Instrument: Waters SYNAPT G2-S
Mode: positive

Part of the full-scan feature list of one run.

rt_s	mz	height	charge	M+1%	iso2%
865	829.584	2.6e2	-	-	-
865	933.708	2.4e2	-	-	-
865	301.286	5.3e2	-	-	-
865	467.376	5.0e2	1	41	-
865	943.697	4.9e2	1	78	-
865	951.741	3.7e2	-	-	-
865	813.580	3.2e2	-	-	-
865	957.683	3.1e2	-	-	-
865	931.747	3.0e2	-	-	-
865	329.319	2.8e2	-	-	-
865	995.738	2.6e2	-	-	-
865	400.380	4.7e2	-	-	-
865	801.588	2.8e2	-	-	-
865	760.558	2.4e2	-	-	-
865	599.504	5.1e2	-	-	-
865	1157.808	3.8e2	-	-	-
865	945.737	3.2e2	-	-	-
865	954.751	3.0e2	-	-	-
865	845.568	2.6e2	-	-	-
866	631.623	3.9e2	-	-	-
866	338.342	3.9e2	-	-	-
866	813.553	3.1e2	-	-	-
866	901.716	3.1e2	-	-	-
866	956.754	2.6e2	-	-	-
866	614.481	2.6e2	-	-	-
866	924.696	2.5e2	-	-	-
866	792.570	2.5e2	-	-	-
866	943.713	5.5e2	-	-	-
866	959.717	3.7e2	-	-	-
866	843.594	3.1e2	-	-	-
866	804.604	2.9e2	-	-	-
866	789.582	2.9e2	-	-	-
866	1132.803	2.8e2	-	-	-
866	859.589	2.4e2	-	-	-
866	341.305	2.3e2	-	-	-
866	817.582	4.4e2	-	-	-
866	955.675	4.3e2	-	-	-
866	661.511	3.4e2	-	-	-
866	799.551	2.7e2	-	-	-
866	383.222	2.4e2	-	-	-
866	290.085	2.3e2	-	-	-
866	913.745	5.2e2	-	-	-
866	887.555	4.9e2	-	-	-
866	604.539	3.1e2	-	-	-
866	482.405	2.7e2	-	-	-
866	526.431	2.7e2	-	-	-
866	672.513	2.6e2	-	-	-
866	801.574	2.5e2	-	-	-
866	688.156	5.0e2	-	-	-
866	926.703	4.7e2	-	-	-
866	943.685	4.4e2	-	-	-
866	421.346	4.2e2	-	-	-
866	955.695	3.6e2	-	-	-
866	760.586	3.0e2	-	-	-
867	111.092	5.4e2	-	-	-
867	944.704	4.0e2	-	-	-
867	607.566	3.7e2	-	-	-
867	907.687	3.2e2	-	-	-
867	971.735	3.2e2	-	-	-
867	930.749	3.1e2	-	-	-
867	788.586	2.6e2	-	-	-
867	240.235	4.5e2	-	-	-
867	923.699	3.1e2	-	-	-
867	812.538	3.0e2	-	-	-
867	887.575	2.8e2	-	-	-
867	467.372	4.4e2	-	-	-
867	942.707	4.1e2	-	-	-
867	369.350	3.7e2	-	-	-
867	937.744	3.7e2	1	77	-
867	951.705	2.8e2	-	-	-
867	923.674	2.4e2	-	-	-
867	629.549	4.9e2	-	-	-
867	368.428	3.7e2	-	-	-
867	957.704	3.6e2	-	-	-
867	789.595	3.5e2	-	-	-
867	655.568	3.5e2	-	-	-
867	1131.793	3.2e2	-	-	-
867	817.570	2.8e2	-	-	-
867	733.529	2.4e2	-	-	-
868	312.362	5.5e2	-	-	-
868	926.688	4.6e2	-	-	-
868	946.720	4.0e2	-	-	-
868	813.594	3.6e2	-	-	-
868	157.975	3.2e2	-	-	-
868	953.715	3.2e2	-	-	-
868	281.245	2.6e2	-	-	-
868	804.601	2.4e2	-	-	-
868	954.735	4.2e2	-	-	-
868	791.558	4.0e2	-	-	-
868	295.195	3.8e2	-	-	-
868	256.968	3.6e2	-	-	-
868	928.730	3.6e2	-	-	-
868	717.553	2.6e2	-	-	-
868	187.146	4.9e2	-	-	-
868	672.526	4.5e2	-	-	-
868	925.684	4.1e2	-	-	-
868	910.732	4.0e2	-	-	-
868	969.735	3.7e2	-	-	-
868	797.628	3.5e2	-	-	-
868	577.525	3.5e2	-	-	-
868	496.417	2.4e2	-	-	-
868	381.250	4.2e2	-	-	-
868	843.608	3.4e2	-	-	-
868	685.553	3.2e2	-	-	-
868	149.024	3.1e2	-	-	-
868	194.118	3.1e2	-	-	-
868	409.284	2.9e2	-	-	-
868	629.557	2.6e2	-	-	-
868	329.316	2.5e2	-	-	-
868	656.568	2.4e2	-	-	-
869	623.296	4.2e2	2	58	-
869	138.056	2.4e2	-	-	-
869	813.598	4.8e2	-	-	-
869	747.920	3.9e2	-	-	-
869	430.392	2.8e2	-	-	-
870	381.254	5.5e2	-	-	-
870	170.129	4.2e2	-	-	-
870	124.025	3.7e2	-	-	-
870	812.551	2.3e2	-	-	-
870	888.568	2.8e2	-	-	-
870	365.106	5.4e2	-	-	-
870	944.718	3.4e2	-	-	-
870	171.149	3.3e2	-	-	-
870	929.704	3.9e2	-	-	-
870	790.545	3.6e2	-	-	-
870	928.723	3.4e2	-	-	-
870	787.606	2.3e2	-	-	-
871	927.734	3.0e2	-	-	-
871	164.129	2.5e2	-	-	-
871	393.310	4.4e2	-	-	-
871	262.981	3.9e2	-	-	-
871	688.158	3.5e2	-	-	-
871	536.669	2.4e2	-	-	-
872	343.296	3.9e2	-	-	-
872	1020.368	5.3e2	-	-	-
872	341.093	5.4e2	-	-	-
872	870.137	4.2e2	-	-	-
872	177.949	3.7e2	-	-	-
873	418.578	5.4e2	-	-	-
